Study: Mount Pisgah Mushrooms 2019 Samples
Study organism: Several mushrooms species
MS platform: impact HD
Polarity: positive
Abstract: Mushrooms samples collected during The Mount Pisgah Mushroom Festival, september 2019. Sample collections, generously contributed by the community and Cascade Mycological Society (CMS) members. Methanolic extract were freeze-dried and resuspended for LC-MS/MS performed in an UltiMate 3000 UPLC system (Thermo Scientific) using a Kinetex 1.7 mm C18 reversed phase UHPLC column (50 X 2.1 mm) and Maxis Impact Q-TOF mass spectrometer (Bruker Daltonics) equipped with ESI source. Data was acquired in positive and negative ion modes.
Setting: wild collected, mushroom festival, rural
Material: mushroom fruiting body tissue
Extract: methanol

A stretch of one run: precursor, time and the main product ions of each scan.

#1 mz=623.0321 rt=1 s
289.931,7
331.944,9
351.951,10
353.947,5
393.965,21
395.961,4
413.972,14
415.966,12
455.982,19
457.977,5
475.990,22
477.986,38
478.983,5
540.004,99
541.005,10
558.016,32
559.020,4
623.032,100

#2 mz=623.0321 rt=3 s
289.932,5
331.944,9
351.952,5
353.948,4
393.963,17
413.971,11
415.967,13
455.982,17
457.978,5
475.990,16
477.985,32
478.984,4
540.004,83
541.006,11
558.016,27
623.032,100

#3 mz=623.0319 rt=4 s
289.931,4
291.928,4
331.943,8
351.952,7
353.946,4
373.959,4
393.964,19
413.971,10
415.966,11
455.981,16
457.977,4
475.990,17
477.987,30
478.983,4
540.004,80
541.006,9
558.015,26
623.032,100

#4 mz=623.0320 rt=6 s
289.930,5
331.945,10
351.953,5
393.963,15
413.970,13
415.967,10
455.982,13
457.982,4
475.989,19
477.985,30
478.980,4
540.003,79
541.004,8
558.015,29
623.032,100

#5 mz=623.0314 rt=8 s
289.930,4
331.945,7
351.952,5
393.963,17
413.971,8
415.966,11
455.982,13
457.980,4
475.990,16
477.985,29
540.004,80
541.009,8
558.015,26
623.032,100

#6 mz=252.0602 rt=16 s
96.042,3
104.080,19
108.042,4
112.026,16
122.046,18
123.029,5
123.049,2
130.040,6
130.978,2
136.065,4
137.071,100
138.077,7
152.096,81
153.099,8
156.021,58
158.016,2
175.032,22
190.055,58
191.059,5
192.053,5

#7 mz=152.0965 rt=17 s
95.033,21
96.039,6
105.020,9
107.032,4
108.040,9
109.050,9
122.047,100
123.050,9
136.063,27
137.071,43
138.076,5
152.094,4

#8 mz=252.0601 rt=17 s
85.000,7
87.004,5
104.081,4
106.001,4
112.026,18
122.047,28
123.031,57
124.015,45
124.035,4
130.039,8
136.062,8
137.072,100
138.075,5
143.034,4
152.097,61
153.101,6
156.021,50
168.044,6
175.031,19
190.056,43
191.062,4
192.056,5

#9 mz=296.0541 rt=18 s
71.042,4
84.881,4
86.032,5
86.068,22
87.017,4
95.033,11
98.033,6
104.080,100
105.084,7
107.033,4
114.029,5
126.032,4
128.046,8
144.043,4
158.061,9
161.974,13
178.075,5
218.076,4
236.087,6
236.133,6
236.977,25
296.054,7

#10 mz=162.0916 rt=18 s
60.049,3
70.035,3
83.019,2
84.016,6
85.000,47
85.036,3
86.003,2
98.034,2
101.032,4
102.037,2
102.065,84
103.013,58
103.069,3
104.017,2
116.043,6
144.115,6
160.113,3
162.091,100

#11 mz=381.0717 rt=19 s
98.034,7
114.029,8
128.046,9
130.065,6
140.048,7
142.026,7
142.064,7
156.044,7
168.048,7
174.055,14
188.035,7
194.066,7
202.052,7
203.035,100
208.045,7
228.069,7
230.088,7
233.048,10
246.083,18
247.116,7
346.104,13
381.071,11

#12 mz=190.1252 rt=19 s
60.049,2
67.023,4
71.019,3
82.037,3
84.052,3
85.036,24
86.037,2
95.021,4
128.045,2
142.064,3
144.091,5
144.116,86
145.118,7
190.125,100

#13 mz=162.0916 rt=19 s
58.032,2
60.049,3
70.034,3
83.021,7
84.017,15
84.999,62
85.033,3
86.005,4
86.038,3
98.951,3
101.034,3
102.029,2
102.064,100
103.012,86
103.074,3
104.016,5
117.051,3
144.117,11
145.120,4
160.111,11
162.092,96

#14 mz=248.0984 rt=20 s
68.019,2
70.034,4
84.052,5
85.000,100
86.004,2
86.031,3
86.979,6
98.033,2
103.012,8
125.046,3
128.046,2
129.055,8
130.073,2
142.063,11
144.079,65
145.082,3
162.092,4
186.095,2
189.023,3
204.105,11
248.098,42

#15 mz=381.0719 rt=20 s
97.001,16
116.046,17
126.030,30
130.026,34
138.032,24
142.027,24
150.071,19
156.045,33
156.082,17
158.062,15
166.029,16
168.045,19
174.056,18
186.058,25
203.035,100
204.070,27
216.107,37
228.072,20
230.085,19
233.049,37
246.082,51
297.133,19

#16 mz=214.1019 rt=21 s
82.024,17
83.031,17
93.017,11
96.017,6
100.049,6
102.065,8
103.036,6
108.042,5
111.030,23
112.014,10
118.061,10
122.047,44
124.015,41
136.064,11
137.072,100
140.012,6
152.013,5
152.096,45
168.045,5
170.024,6
170.109,8
196.042,6

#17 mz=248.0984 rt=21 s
70.034,3
84.052,5
85.000,100
86.004,4
86.979,5
103.013,6
114.029,3
125.048,3
128.046,3
129.054,8
130.027,2
142.063,8
144.079,60
145.084,3
156.081,3
162.092,4
184.078,4
186.096,3
189.020,4
202.091,4
204.106,12
248.099,35

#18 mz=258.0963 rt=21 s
71.042,3
84.999,3
86.068,26
98.957,17
104.081,72
105.085,3
124.015,96
124.976,100
125.019,6
140.011,3
152.049,5
166.042,15
184.054,56
198.058,2
199.059,2
258.092,5

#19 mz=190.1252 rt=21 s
67.023,4
68.020,2
71.020,3
72.050,4
82.037,11
84.016,3
84.052,77
85.036,24
85.056,3
86.036,2
95.020,3
102.064,4
114.029,7
128.047,7
130.063,5
142.063,12
144.080,81
144.116,88
145.083,8
145.118,6
148.073,4
190.125,100

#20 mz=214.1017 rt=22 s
82.023,14
83.031,20
93.017,14
94.002,10
96.017,15
100.049,8
102.064,8
111.029,27
112.013,21
118.062,11
122.046,44
124.015,94
128.010,18
136.064,13
137.072,100
140.011,18
152.012,9
152.097,47
168.045,8
170.025,12
170.108,9
196.042,11

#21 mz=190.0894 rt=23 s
67.023,4
68.018,2
69.026,2
72.050,4
82.036,14
84.015,2
84.052,100
85.036,13
85.056,4
98.068,3
102.064,4
112.050,3
114.029,6
128.047,16
130.062,3
142.064,7
143.067,3
144.080,79
144.116,47
145.085,6
145.119,3
163.065,2

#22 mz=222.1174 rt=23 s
81.004,3
84.052,39
87.016,5
94.002,8
96.017,4
98.032,4
102.028,100
108.018,4
112.013,6
124.015,15
130.062,53
131.037,4
132.021,5
136.054,3
138.032,9
140.011,7
144.041,3
159.033,3
166.030,8
174.092,6
176.108,54
222.117,15

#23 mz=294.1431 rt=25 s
84.999,5
86.068,17
87.003,8
88.011,10
97.001,6
98.069,7
112.014,10
127.015,8
128.083,14
132.078,9
143.035,10
144.080,6
156.044,5
161.047,22
164.086,5
168.082,6
210.095,6
212.111,32
230.123,100
231.126,10
258.119,39
276.131,22

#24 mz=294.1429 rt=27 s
86.068,15
87.003,8
88.011,8
97.001,7
98.069,9
112.014,12
127.015,8
128.082,13
132.077,10
138.032,5
143.035,10
144.079,6
161.048,20
164.086,6
168.082,6
170.098,6
210.095,6
212.111,38
230.123,100
231.126,10
258.119,45
276.131,25

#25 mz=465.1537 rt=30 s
87.016,5
143.009,17
183.044,4
185.023,19
186.027,2
187.011,2
203.036,6
219.037,2
243.069,6
257.084,3
259.065,2
261.081,2
303.094,5
305.073,46
306.077,7
345.106,69
346.110,13
347.114,2
363.118,19
364.121,4
419.144,3
465.153,100

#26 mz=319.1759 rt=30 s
69.038,2
70.034,30
71.038,3
82.036,2
84.052,4
97.038,2
98.033,2
114.029,3
116.046,7
127.062,10
128.046,21
142.063,100
143.066,8
144.078,3
145.077,3
184.114,11
187.089,6
188.073,21
205.101,4
230.123,3
259.152,3
319.174,8

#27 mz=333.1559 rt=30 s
70.034,16
84.052,3
87.014,3
98.069,6
100.048,9
111.018,5
127.061,4
128.046,21
129.031,4
140.011,3
142.064,100
143.067,11
154.065,4
156.045,3
156.079,3
158.096,16
159.098,4
188.073,17
198.095,6
273.128,4
288.132,4
333.152,3

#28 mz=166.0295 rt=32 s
67.983,3
68.966,6
77.009,7
79.025,7
91.025,6
93.043,7
94.002,2
95.022,4
103.028,73
104.031,5
105.018,3
109.998,17
112.013,3
120.056,100
121.058,9
128.010,46
137.996,8
138.033,2
140.011,4
156.007,5
166.031,10

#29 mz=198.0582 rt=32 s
109.998,17
120.020,2
128.010,52
137.996,25
138.032,5
140.011,5
148.016,3
156.008,22
166.029,100
167.033,7

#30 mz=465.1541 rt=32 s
87.015,6
120.056,2
128.081,3
143.009,18
183.044,5
185.023,18
186.055,2
197.021,3
203.037,7
229.053,20
243.068,7
257.090,3
261.079,22
276.074,3
303.094,4
305.073,55
306.075,4
345.106,76
346.110,12
363.118,17
364.122,4
465.153,100

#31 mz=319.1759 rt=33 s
70.034,32
85.001,4
114.030,11
115.034,4
116.044,4
127.061,11
128.047,23
140.010,4
142.025,9
142.063,100
143.069,10
144.079,8
156.045,6
156.081,4
158.097,23
170.067,4
184.114,19
187.089,6
188.073,24
205.100,11
215.158,4
319.174,7

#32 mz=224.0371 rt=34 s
79.025,2
91.027,3
103.027,7
105.044,29
107.023,3
112.015,3
115.029,3
117.032,12
119.047,4
120.056,5
124.014,11
130.041,13
131.026,2
132.057,100
133.060,9
140.012,4
142.028,4
150.069,2
178.066,23

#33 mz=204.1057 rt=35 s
84.016,2
88.011,9
98.069,29
102.028,14
114.029,5
116.046,8
158.096,100
159.100,7

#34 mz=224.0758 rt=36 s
91.027,7
94.001,14
96.018,6
103.027,18
105.044,38
107.022,3
112.013,33
115.029,6
117.033,26
119.048,5
120.057,6
122.000,15
124.015,96
130.041,17
131.046,3
132.057,100
133.062,11
140.012,19
142.026,5
178.066,18
179.070,4
224.074,14

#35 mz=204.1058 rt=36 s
74.030,3
84.015,2
88.011,11
98.069,29
102.028,14
114.030,3
116.045,9
158.096,100
159.100,7

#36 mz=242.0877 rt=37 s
94.001,7
96.016,3
112.014,16
121.999,12
124.015,100
125.019,4
140.012,14
242.089,6

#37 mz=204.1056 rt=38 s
84.015,4
88.011,13
98.069,34
102.029,26
116.045,11
116.083,3
158.096,100
159.099,5

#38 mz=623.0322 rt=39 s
269.924,4
289.931,5
331.944,9
351.952,7
393.964,16
413.971,10
415.965,10
455.983,14
475.990,17
477.985,31
540.004,83
541.006,9
558.015,26
623.032,100

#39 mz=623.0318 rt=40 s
289.930,5
331.944,10
351.951,6
353.946,4
393.963,16
395.960,4
413.970,10
415.966,11
455.983,15
457.979,5
475.989,15
477.987,29
540.003,78
541.008,9
558.015,28
623.031,100

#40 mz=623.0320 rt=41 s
125.967,4
269.924,4
289.930,6
290.916,4
331.944,12
351.951,9
353.949,4
373.956,5
393.964,19
413.971,13
415.967,14
455.983,15
457.978,5
475.990,18
477.985,40
478.978,5
540.003,95
541.006,10
558.014,30
559.018,4
623.031,100

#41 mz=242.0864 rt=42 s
68.019,2
83.020,3
87.017,2
94.000,12
96.016,13
110.035,6
112.015,17
121.998,10
124.015,100
125.019,9
128.013,2
138.033,8
140.012,17
156.010,2
168.045,25
169.052,3
178.065,11
182.062,3
194.026,2
224.076,6
226.052,3
242.089,12

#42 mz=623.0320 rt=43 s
269.923,4
289.932,7
331.944,12
351.952,7
353.948,4
373.959,4
393.964,22
413.970,12
415.966,13
455.983,18
457.977,5
475.989,20
477.986,35
478.984,5
540.004,93
541.008,10
558.015,31
623.032,100

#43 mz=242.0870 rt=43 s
75.013,4
87.016,5
94.000,10
96.016,25
110.034,7
112.014,18
120.057,5
121.998,17
124.015,100
125.019,12
132.057,4
138.033,15
140.011,25
154.030,3
168.045,55
169.049,7
178.066,11
182.064,6
224.078,7
225.075,4
240.074,4
242.087,6

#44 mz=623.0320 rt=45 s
269.924,4
289.930,5
329.949,4
331.945,8
351.948,5
353.949,5
393.965,18
395.959,4
413.969,12
415.967,12
455.984,15
457.977,4
475.989,17
477.986,31
540.004,85
541.008,9
558.016,27
559.017,4
623.031,100

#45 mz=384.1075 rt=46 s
98.033,3
123.025,2
124.014,4
130.028,2
136.039,14
140.010,3
154.099,3
162.056,18
168.044,5
186.130,2
188.036,12
192.033,13
206.050,7
216.035,2
230.123,4
234.047,19
235.049,2
252.058,100
253.062,7
269.093,2
369.157,3
384.103,3

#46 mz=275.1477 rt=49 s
86.031,3
90.027,4
98.068,16
102.028,10
102.941,3
105.043,4
114.028,3
115.060,3
116.046,8
117.044,5
130.977,3
138.984,3
140.009,3
154.031,4
158.096,100
159.101,7
166.070,4
166.980,7
184.992,6
203.006,4
211.085,2
230.122,10

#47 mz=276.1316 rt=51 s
98.069,3
102.028,2
116.047,2
142.064,7
158.096,24
191.061,2
212.111,2
214.091,3
230.123,100
231.125,10
232.103,22
276.132,11

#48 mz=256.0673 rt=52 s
69.038,4
94.001,7
109.998,17
112.015,16
122.001,6
124.014,12
128.010,72
129.014,7
137.995,31
140.012,26
150.032,7
153.000,17
154.027,25
156.007,20
171.011,20
178.030,6
189.025,19
196.044,9
207.037,9
224.039,100
225.044,10
254.089,5

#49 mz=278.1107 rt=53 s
105.045,5
114.067,4
130.063,4
142.063,31
143.068,5
158.060,2
158.094,6
160.038,3
160.076,5
168.079,2
188.076,3
214.091,13
230.123,49
231.126,5
232.102,100
233.106,10
276.098,2
276.130,5
278.111,12

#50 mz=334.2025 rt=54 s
84.053,7
107.022,2
114.030,1
119.026,1
136.053,24
137.056,3
140.013,2
143.133,2
180.043,1
181.079,1
199.125,2
231.136,2
240.071,1
247.130,6
275.126,2
291.167,1
306.206,3
317.176,2
320.203,6
320.706,3
332.120,1
334.203,100

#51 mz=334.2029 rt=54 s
84.052,11
85.054,1
107.022,3
119.025,2
136.053,30
137.055,3
140.047,2
143.133,1
144.114,1
147.022,1
181.078,2
199.128,2
231.136,3
247.129,6
248.134,2
275.126,2
306.210,4
316.192,1
317.185,2
320.204,4
320.705,2
334.203,100

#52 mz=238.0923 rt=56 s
91.026,4
103.028,6
105.043,25
115.029,5
117.032,13
118.038,2
119.048,7
120.056,2
130.041,17
131.047,2
132.057,100
133.061,7
135.057,5
192.083,29
193.087,3

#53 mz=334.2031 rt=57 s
84.052,11
85.035,2
107.023,3
112.049,1
119.024,2
136.053,28
137.058,3
140.049,2
158.097,1
181.077,2
199.126,2
209.130,1
214.104,1
231.134,2
247.128,7
248.135,2
275.129,3
306.208,3
317.174,2
320.207,5
320.706,3
334.203,100

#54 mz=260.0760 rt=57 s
79.024,3
86.068,4
98.070,3
100.048,3
105.053,2
109.997,5
112.014,7
118.064,4
128.009,21
128.045,6
137.995,5
140.011,100
141.016,6
143.057,3
154.062,3
156.009,12
168.082,10
180.043,2
182.062,2
228.030,2
240.071,4
258.081,7

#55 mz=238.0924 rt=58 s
91.026,4
103.028,6
105.043,25
107.023,2
115.029,4
117.032,13
119.048,7
120.055,3
130.041,16
132.057,100
133.060,7
135.057,6
140.012,4
192.083,26
193.087,2

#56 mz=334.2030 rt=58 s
84.051,8
107.023,2
112.049,2
119.025,3
136.053,32
137.056,2
143.131,2
144.117,1
158.096,2
181.078,2
199.127,3
202.097,2
230.100,1
231.135,2
247.128,6
257.114,1
275.128,3
306.204,3
317.175,2
320.204,5
320.704,2
334.202,100

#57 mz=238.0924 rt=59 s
91.026,3
103.028,6
105.044,28
106.047,3
110.000,2
112.014,6
115.029,4
117.032,14
119.049,9
120.054,4
124.015,4
128.011,5
130.042,22
131.047,2
132.057,100
133.061,8
135.058,7
140.012,28
156.007,2
192.083,33
193.086,2

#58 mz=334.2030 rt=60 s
84.052,11
85.055,1
136.053,32
137.056,5
142.064,5
143.134,2
144.136,1
156.045,1
170.023,2
184.055,2
199.127,3
223.123,2
230.103,2
231.136,3
247.131,6
248.128,1
275.124,3
276.125,2
306.203,3
317.173,2
320.202,6
334.202,100

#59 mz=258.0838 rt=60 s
94.001,4
96.017,3
100.048,3
101.034,3
109.997,6
110.033,2
111.019,3
112.013,17
121.997,3
124.015,57
125.019,4
126.029,2
128.012,8
128.047,5
137.997,4
138.032,3
140.012,100
141.016,4
156.008,4
168.081,2
258.083,10

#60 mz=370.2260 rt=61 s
82.025,4
100.050,5
110.059,3
111.030,68
112.029,5
118.062,9
136.063,11
140.011,6
142.028,6
157.101,3
251.172,3
264.172,4
267.156,47
278.177,16
279.180,4
293.198,92
294.201,18
308.222,100
309.225,16
326.233,69
327.243,7
328.235,3

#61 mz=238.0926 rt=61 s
79.025,4
91.027,6
93.999,5
103.028,7
105.044,25
107.025,3
109.998,6
112.014,26
115.030,5
117.032,14
119.048,3
121.999,4
124.014,40
128.011,21
130.038,12
132.057,100
133.059,4
135.056,3
137.997,5
140.011,88
156.008,6
192.082,22

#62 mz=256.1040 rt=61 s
94.001,8
96.019,5
109.998,5
112.014,18
121.999,10
124.015,100
125.019,9
128.010,9
137.996,3
138.031,2
140.012,70
141.014,4
156.006,5
192.011,5
256.104,2

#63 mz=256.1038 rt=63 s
84.931,2
94.001,5
96.017,6
109.997,3
112.014,17
121.999,4
124.015,100
125.017,3
128.011,9
137.993,3
138.029,2
140.011,67
141.017,2
156.009,2
182.079,2
256.108,3
